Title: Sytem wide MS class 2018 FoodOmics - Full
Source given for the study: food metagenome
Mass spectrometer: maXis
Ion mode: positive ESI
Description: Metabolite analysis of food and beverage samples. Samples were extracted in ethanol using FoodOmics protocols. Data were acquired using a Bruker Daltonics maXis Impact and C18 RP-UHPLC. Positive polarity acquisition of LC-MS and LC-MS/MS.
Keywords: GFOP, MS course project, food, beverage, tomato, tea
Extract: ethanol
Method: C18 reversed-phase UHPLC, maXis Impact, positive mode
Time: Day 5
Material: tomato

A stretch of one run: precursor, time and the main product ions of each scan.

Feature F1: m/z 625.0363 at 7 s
331.9545 1
393.9709 2
413.9771 2
415.9716 2
455.9880 2
475.9940 2
477.9905 4
540.0068 11
541.0082 1
558.0168 4
622.0292 100
623.0323 17

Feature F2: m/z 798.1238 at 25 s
160.0761 100
161.0794 14
177.1030 17
178.1050 2
622.0292 21
623.0315 4

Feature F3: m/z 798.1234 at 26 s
160.0764 100
161.0795 14
162.0886 1
177.1034 16
178.1048 3
622.0271 18
623.0342 3

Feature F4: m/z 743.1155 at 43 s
105.0690 4
122.0968 10
387.0153 3
404.1625 4
622.0289 100
623.0289 25
624.0336 4

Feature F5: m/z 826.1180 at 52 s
146.0615 2
159.0922 1
188.0711 28
189.0732 4
203.0531 1
205.0979 12
206.1019 2
540.0076 2
622.0287 100
623.0307 16
624.0357 2

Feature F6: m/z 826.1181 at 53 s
146.0591 3
188.0716 29
189.0747 4
205.0974 13
206.0998 2
540.0069 2
622.0287 100
623.0319 17
624.0336 2

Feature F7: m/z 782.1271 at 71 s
115.0552 2
117.0687 1
143.0755 2
144.0811 100
145.0847 13
161.1068 18
162.1135 2
622.0266 25
623.0320 3

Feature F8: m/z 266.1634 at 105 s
84.0822 8
100.0762 4
112.1118 16
123.0445 100
124.0482 10
129.1379 7
137.0609 9
165.0562 6
222.1134 30
223.1166 4

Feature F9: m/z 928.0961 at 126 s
145.0275 2
185.0425 13
307.0791 100
308.0811 20
309.0823 3

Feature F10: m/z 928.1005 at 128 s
145.0253 3
185.0425 20
307.0799 100
308.0838 15
309.0804 4

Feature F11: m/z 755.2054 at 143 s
271.0486 6
381.1208 7
397.0815 100
398.0874 18
399.0939 9
415.0885 25
416.0995 5

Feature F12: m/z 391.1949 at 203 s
229.1423 10
230.1451 1
391.1948 100

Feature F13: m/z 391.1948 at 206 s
229.1428 11
230.1443 1
391.1946 100

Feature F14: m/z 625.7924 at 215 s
331.9542 3
393.9697 2
413.9776 4
415.9725 3
455.9883 4
475.9950 3
477.9878 6
478.9932 3
535.7637 2
540.0081 10
541.0090 10
558.0167 5
559.0237 3
616.7865 2
617.2897 3
622.0302 59
623.0323 100
624.0342 18

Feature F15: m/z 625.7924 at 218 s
331.9550 4
393.9696 5
457.2054 23
457.7078 14
535.7610 47
536.2626 34
536.7634 13
540.0051 12
541.0075 10
544.7690 5
558.0172 4
592.3864 5
616.7892 10
617.2902 8
622.0292 65
623.0317 100
624.0322 15
625.7928 13

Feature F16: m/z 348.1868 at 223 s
123.0447 71
124.0490 7
145.0523 7
159.0649 6
165.0193 7
165.0569 10
202.1106 12
222.1127 59
229.0493 5
273.0424 8
293.1861 12
294.2292 5
303.0499 100
304.0537 14
341.0000 16
342.0070 5

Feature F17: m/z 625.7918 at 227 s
331.9514 3
393.9738 5
475.9923 4
476.9979 3
477.9901 6
478.9922 4
535.7605 6
536.2606 4
540.0067 11
541.0071 10
558.0154 5
559.0181 3
592.3818 3
616.7861 4
617.2880 3
622.0280 58
623.0313 100
624.0330 17

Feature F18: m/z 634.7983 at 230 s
145.0489 9
430.3327 6
457.2064 43
457.7081 30
458.2091 8
535.7607 100
536.2632 74
536.7637 23
544.7673 12
545.2715 9
592.3856 15
610.3942 7
616.7872 19
617.2918 15
617.7924 6
625.7933 22
626.2922 22
626.7951 7

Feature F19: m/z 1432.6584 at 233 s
814.4666 3
1030.5255 3
1031.5127 2
1090.5269 2
1091.5614 2
1372.6407 8
1373.6465 5
1374.6321 3
1430.6368 7
1432.6584 100

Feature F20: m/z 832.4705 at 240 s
255.2116 10
435.2770 7
545.3493 9
546.3527 3
574.3753 26
575.3795 9
592.3856 29
593.3894 11
634.3940 13
635.3954 8
652.4101 7
653.4038 3
754.4386 87
755.4435 44
756.4430 10
814.4601 100
815.4628 51
816.4633 13

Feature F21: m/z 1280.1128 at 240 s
163.0603 1
412.3228 1
652.4051 2
1030.5219 4
1031.5275 2
1048.5342 3
1049.5374 2
1090.5409 4
1091.5482 2
1108.5504 2
1210.5867 22
1211.5901 14
1212.5909 5
1270.6072 100
1271.6096 68
1272.6135 28
1273.6183 9
1274.6179 2

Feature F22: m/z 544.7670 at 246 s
145.0495 7
161.1329 11
255.2114 8
273.2231 4
430.3327 12
431.3363 4
448.3426 8
457.2070 55
457.7087 30
458.2106 10
458.7121 3
527.2591 4
527.7622 8
535.7615 100
536.2638 68
536.7658 27
537.2667 5
544.7678 7

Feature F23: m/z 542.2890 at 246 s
97.0296 3
121.0657 3
145.0507 7
161.1341 8
255.2109 8
273.2230 3
430.3317 10
431.3358 3
448.3425 6
457.2066 49
457.7077 19
458.2086 4
526.7585 4
527.2528 4
527.7686 3
535.7614 100
536.2628 38
536.7678 10

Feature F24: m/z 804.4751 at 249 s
85.0287 3
255.2107 13
273.2243 6
435.2747 11
436.2724 3
574.3743 4
592.3832 61
593.3833 26
594.3909 6
610.3922 7
611.4010 6
754.4371 52
755.4423 20
756.4351 5
772.4520 100
773.4505 44
774.4559 11
775.4450 3

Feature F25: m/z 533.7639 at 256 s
145.0489 4
255.2153 6
273.2277 5
316.1380 3
414.3350 5
426.3315 6
457.2059 6
467.7431 6
491.1673 4
519.7586 3
524.7578 12
525.2593 5
525.7603 4
527.7643 8
528.2703 5
528.7798 5
531.2464 7
533.7640 100

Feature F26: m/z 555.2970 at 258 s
115.0407 7
131.0876 5
145.0492 8
149.0973 12
161.1311 9
255.2128 11
414.3386 16
435.2742 6
457.2071 65
457.7112 14
458.2086 6
474.3542 13
513.2437 7
518.7584 9
519.2562 9
527.7640 100
528.2655 41
528.7651 5

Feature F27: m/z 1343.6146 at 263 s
133.0492 5
163.0609 7
259.0845 5
273.2186 9
295.1039 15
325.1124 5
381.3160 7
399.3287 14
413.3058 100
414.3098 29
415.3181 36
416.3228 11
417.3367 38
418.3407 9
575.3613 23
576.3663 6
577.3701 6
579.3899 13

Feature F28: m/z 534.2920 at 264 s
133.1004 3
145.0494 8
147.1179 4
161.1331 17
255.2104 11
273.2227 7
414.3376 9
432.3460 5
435.2718 5
457.2056 100
457.7071 32
458.2095 8
471.2164 3
519.2522 4
527.7640 63
528.2641 26
528.7653 7
529.2678 3

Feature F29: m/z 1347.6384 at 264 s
133.0493 1
145.0494 2
163.0607 4
273.2214 2
295.1036 6
325.1147 3
401.3420 2
413.3055 2
415.3214 100
416.3246 28
417.3347 9
418.3380 2
457.1558 1
577.3737 13
578.3783 4
579.3869 2
739.4251 2
1033.5192 2

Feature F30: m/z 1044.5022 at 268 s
133.0443 5
145.0490 13
160.0752 12
163.0600 13
253.1988 5
255.2112 21
273.2233 15
295.1024 7
391.3012 8
426.2999 9
1027.5101 30
1028.5120 17
1030.5104 6
1042.5480 5
1044.5031 100

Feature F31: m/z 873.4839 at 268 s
125.0967 12
151.1117 5
169.1187 6
215.1820 13
233.1892 6
399.3232 6
415.3281 6
417.3384 19
561.3773 8
577.3798 19
579.3888 100
580.3906 30

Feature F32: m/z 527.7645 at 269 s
84.0860 1
133.0512 2
145.0513 2
145.0985 1
159.1170 1
161.1347 2
255.2093 4
414.3399 5
415.3419 2
457.7071 2
479.1337 2
527.7634 100

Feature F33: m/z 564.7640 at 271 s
126.0937 6
147.1144 6
154.0864 38
161.1318 22
457.2065 51
457.7086 46
458.2096 12
488.3383 7
506.7415 8
507.2521 8
534.7553 20
535.2550 29
535.7624 9
543.7588 100
544.2608 57
544.7661 12
555.7629 9
564.7654 79

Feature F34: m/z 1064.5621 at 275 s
145.0510 5
163.0410 8
426.3010 6
1064.5647 100

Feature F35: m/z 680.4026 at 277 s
135.0436 6
145.0281 5
147.1172 3
161.1335 3
163.0398 100
164.0432 7
255.2132 19
273.2216 4
435.2738 10
436.2780 4
591.3505 3
602.3798 3
605.3754 3
620.3801 28
621.3816 12
662.3996 5
663.3965 4
680.4028 18

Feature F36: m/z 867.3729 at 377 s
437.1988 5
453.1679 100
454.1718 23
455.1697 11

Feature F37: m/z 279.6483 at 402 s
104.1082 23
110.9763 12
112.9922 19
118.9219 16
125.0004 81
128.9850 10
136.9320 27
139.0334 6
149.0086 7
154.9419 18
162.9522 7
172.9532 11
180.9591 26
181.0290 10
184.0726 100
198.9693 17
216.9792 19
240.1012 33

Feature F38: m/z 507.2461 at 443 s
124.9393 11
142.9459 2
170.9805 40
171.9822 3
227.0081 10
325.2099 3
461.2023 11
479.2113 4
507.2469 100

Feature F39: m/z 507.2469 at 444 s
124.9377 24
142.9476 5
170.9804 63
205.0235 6
227.0059 18
325.2096 6
461.2061 20
462.1938 4
479.2191 6
507.2477 100

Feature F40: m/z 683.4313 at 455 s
507.2486 7
683.4363 100

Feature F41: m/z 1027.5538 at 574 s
681.3405 7
682.3494 4
959.5723 100
960.5737 64
961.5726 19
962.5676 4
981.5581 3
1025.7456 3

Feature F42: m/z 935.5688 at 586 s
657.3433 7
745.4736 8
935.5712 100

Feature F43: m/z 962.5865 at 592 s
681.3403 8
682.3580 2
683.3611 9
684.3671 2
736.5400 2
760.4851 3
799.5303 1
962.5890 100

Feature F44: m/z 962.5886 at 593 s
681.3456 8
682.3483 2
683.3588 8
684.3636 2
736.5334 2
737.5429 1
799.5315 1
962.5890 100

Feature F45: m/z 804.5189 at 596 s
736.5343 100
737.5381 64
738.5407 11
739.5352 3
745.4723 8
746.4724 4
758.5176 4

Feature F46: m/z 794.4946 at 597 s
736.5320 100
737.5367 50
738.5399 17
739.5451 4

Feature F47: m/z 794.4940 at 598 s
736.5349 100
737.5383 48
738.5359 21

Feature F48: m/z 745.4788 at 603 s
148.9982 32
170.9830 6
195.0010 8
301.2159 10
325.2135 7
467.2551 11
489.2344 14
599.5064 6
601.5157 23
602.5207 10
621.4902 16
622.4873 10
623.4931 7
741.9858 6
742.4855 13
743.0023 8
743.4540 23
745.4775 100

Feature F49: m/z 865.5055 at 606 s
519.2938 12
520.3085 2
559.2866 2
560.2949 2
797.5179 100
798.5205 68
798.6426 1
799.5266 16
800.5215 3
819.5006 2
820.5121 3

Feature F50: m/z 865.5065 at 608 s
259.0847 2
519.2931 14
520.2958 3
559.2846 4
560.2877 2
797.5181 100
798.5206 59
799.5234 13
800.5253 2
819.4905 4

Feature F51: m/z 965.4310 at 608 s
519.2900 8
797.4295 3
797.5157 100
798.5175 57
799.5223 25
800.5201 4

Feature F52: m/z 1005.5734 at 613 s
937.5855 100
938.5898 66
939.5995 11
940.6062 5

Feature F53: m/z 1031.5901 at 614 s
963.6017 100
964.6022 88
965.6011 24
966.6250 6

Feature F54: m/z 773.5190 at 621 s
148.9992 6
184.0749 11
195.0019 6
495.2898 11
519.2906 5
520.2973 4
631.5673 3
651.4614 36
652.4647 9
770.4915 7
771.5049 10
773.5163 100

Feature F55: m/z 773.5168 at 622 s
146.9819 4
148.9976 7
184.0741 19
195.0044 7
493.2753 5
495.2891 12
519.2955 7
521.3124 5
651.4592 49
652.4600 20
770.4746 10
771.4937 15
773.5176 100

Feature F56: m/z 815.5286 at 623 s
377.2749 5
745.4749 14
746.4804 10
815.5270 100

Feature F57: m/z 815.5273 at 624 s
148.9993 4
377.2682 8
378.2688 2
461.2514 2
691.5221 4
745.4743 10
746.4756 7
815.5292 100

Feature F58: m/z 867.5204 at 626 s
519.2881 5
520.2891 2
521.3065 3
522.3123 4
559.2861 2
560.2845 1
561.3018 1
799.5335 100
800.5349 72
801.5441 15
802.5430 2
821.5147 3
822.5193 2

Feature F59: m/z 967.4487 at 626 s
519.2916 2
521.3162 3
799.4381 3
799.5349 100
800.4658 3
800.5377 64
801.5386 15
802.5386 3

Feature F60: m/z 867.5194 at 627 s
519.2930 6
521.3032 7
561.3049 4
745.4783 2
746.4742 2
799.5334 100
800.5363 62
801.5417 20
802.5503 4
821.5171 5

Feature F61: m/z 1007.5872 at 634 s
939.6016 100
940.6016 56
941.6043 19
942.6130 5

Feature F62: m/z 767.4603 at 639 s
170.9809 5
226.9513 9
323.1996 10
325.2108 12
465.2405 8
487.2192 7
488.2174 5
489.2332 7
765.5451 8
767.4596 100

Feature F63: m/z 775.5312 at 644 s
149.0008 5
184.0781 3
216.9235 5
337.2762 6
497.3066 12
519.2952 7
520.3024 4
651.4650 7
652.4616 5
773.4522 4
773.4987 4
775.5332 100

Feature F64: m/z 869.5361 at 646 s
299.0767 1
325.2127 2
521.3105 12
522.3088 3
561.2951 3
562.2966 1
745.4719 1
746.4786 1
801.4365 1
801.5478 100
802.5527 71
803.5579 18
804.5501 3
823.5224 2

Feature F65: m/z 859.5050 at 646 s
521.3058 7
522.3168 2
523.3130 2
801.5496 100
802.5505 46
803.5590 11
804.5552 3
857.5557 2

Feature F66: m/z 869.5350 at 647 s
521.3110 11
522.3186 3
745.4719 7
746.4731 2
801.5479 100
802.5527 57
803.5584 14
804.5596 4
823.5475 2
867.3752 2

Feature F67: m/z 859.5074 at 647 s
216.9214 6
226.9552 5
283.0212 8
801.5471 100
802.5524 60
803.5626 14
804.5465 6
857.5771 7

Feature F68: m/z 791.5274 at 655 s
218.9139 4
337.2772 2
507.2945 3
511.2896 10
535.2878 14
536.2978 4
615.5029 4
616.4966 2
789.5530 6
791.5274 100

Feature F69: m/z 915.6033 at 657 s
619.4736 3
659.3519 8
745.4738 16
746.4877 10
747.4908 3
915.5993 100

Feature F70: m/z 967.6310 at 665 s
683.3630 6
767.4487 3
768.4600 4
777.5434 7
967.6320 100

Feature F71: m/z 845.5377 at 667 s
226.9496 4
497.3093 7
521.3080 5
777.5477 100
778.5516 55
779.5557 13
780.5601 3
799.5312 4

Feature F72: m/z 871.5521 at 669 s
216.9244 5
226.9504 4
521.3090 8
523.3211 5
745.4705 17
746.4777 7
803.5666 100
804.5680 53
805.5668 19
806.5721 5

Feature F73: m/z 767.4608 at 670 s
158.9641 8
226.9559 5
325.2136 11
465.2414 7
467.2549 9
487.2215 9
489.2299 7
619.4749 8
620.4676 7
637.4740 9
638.4871 10
746.4855 5
767.4587 100

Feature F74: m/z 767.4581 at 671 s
148.9994 6
158.9652 8
170.9792 8
195.0038 6
216.9231 10
226.9514 11
317.8786 9
323.1976 12
325.2111 9
465.2311 7
467.2598 8
487.2240 8
489.2317 6
620.4700 6
638.4885 7
746.4852 8
765.5194 7
767.4614 100
